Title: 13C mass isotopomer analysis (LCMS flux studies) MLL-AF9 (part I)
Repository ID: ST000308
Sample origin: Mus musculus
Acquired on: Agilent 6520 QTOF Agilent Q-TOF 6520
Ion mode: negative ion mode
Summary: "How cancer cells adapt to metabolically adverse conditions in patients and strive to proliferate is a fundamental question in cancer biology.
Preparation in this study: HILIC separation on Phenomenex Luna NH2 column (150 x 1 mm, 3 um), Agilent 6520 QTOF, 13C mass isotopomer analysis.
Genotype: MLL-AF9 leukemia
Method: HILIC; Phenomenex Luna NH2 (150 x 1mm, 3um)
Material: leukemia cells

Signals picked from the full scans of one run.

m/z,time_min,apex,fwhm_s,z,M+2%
283.043,2.71,1.2e3,16,-,-
836.556,2.73,2.6e3,63,-,-
275.167,2.73,2.6e3,6,-,-
558.236,2.73,2.2e3,8,-,-
858.567,2.73,1.4e3,13,-,-
788.519,2.73,1.3e3,16,-,-
560.241,2.73,1.3e3,4,-,-
602.439,2.73,1.3e3,8,-,-
768.488,2.75,5.0e3,12,-,-
541.223,2.75,4.1e3,5,1,-
805.507,2.75,2.6e3,11,-,-
323.168,2.75,1.5e3,7,-,-
237.114,2.75,1.3e3,11,-,-
307.159,2.75,1.3e3,9,-,-
520.255,2.76,4.4e3,8,-,-
869.528,2.76,3.8e3,19,1,-
110.024,2.76,2.3e3,29,-,-
806.533,2.76,2.2e3,12,-,-
754.507,2.76,2.0e3,26,-,-
755.497,2.76,2.0e3,8,-,-
326.107,2.76,1.7e3,21,-,-
291.198,2.76,1.5e3,4,-,-
829.284,2.76,1.5e3,43,-,-
388.253,2.76,1.4e3,6,-,-
498.260,2.76,1.3e3,19,-,-
271.151,2.76,1.3e3,6,-,-
215.033,2.76,1.2e3,25,-,-
691.454,2.78,5.3e3,9,1,-
282.038,2.78,5.2e3,32,-,-
504.307,2.78,4.7e3,10,1,-
536.251,2.78,3.3e3,12,1,-
604.459,2.78,2.8e3,13,1,-
937.565,2.78,2.2e3,6,1,-
474.371,2.78,2.2e3,8,-,-
809.566,2.78,1.5e3,8,-,-
497.251,2.78,1.5e3,5,-,-
899.588,2.80,4.2e3,8,1,-
941.598,2.80,2.7e3,10,1,-
704.477,2.80,2.6e3,4,-,-
223.101,2.80,1.7e3,11,-,-
